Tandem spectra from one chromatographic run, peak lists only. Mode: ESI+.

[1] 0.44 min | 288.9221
271.1522:4 232.1050:5 231.1022:1 226.0943:5 220.9346:22 214.0944:11 213.0912:3 210.0995:1 199.0718:2 90.9767:100 58.0655:2

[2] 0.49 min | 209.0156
173.0388:3 172.0282:4 167.0227:25 153.0336:4 152.9892:4 149.0122:100 135.0232:10 131.0015:29 123.0231:4 119.0016:5 112.9909:5 100.9910:6 98.9754:5 56.9653:30

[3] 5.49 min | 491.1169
491.1162:100 446.0516:6 211.0842:28 162.1022:5 157.9444:5

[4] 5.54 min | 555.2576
555.2574:38 455.2057:100 180.8254:5 168.0685:6 154.0972:18

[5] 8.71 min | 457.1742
457.1743:23 150.0457:1 149.0423:1 92.0576:35 91.0543:100

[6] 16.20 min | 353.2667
353.2668:100 95.0853:8 90.9766:13 81.0703:6 80.9480:18

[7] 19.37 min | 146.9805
146.9801:2 142.0255:14 124.0149:100 123.9644:36 122.0192:4 105.9538:4 97.0076:5 78.9973:1 64.9276:8

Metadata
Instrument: Q Exactive
Preparation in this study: Natural product library mixture, with and without UV exposure, analysed by LC-MS on a Q Exactive.
Treatment: no UV (control)
Material: natural products mixture
Study: NIH Natural products mixture exposed to UV light
MassIVE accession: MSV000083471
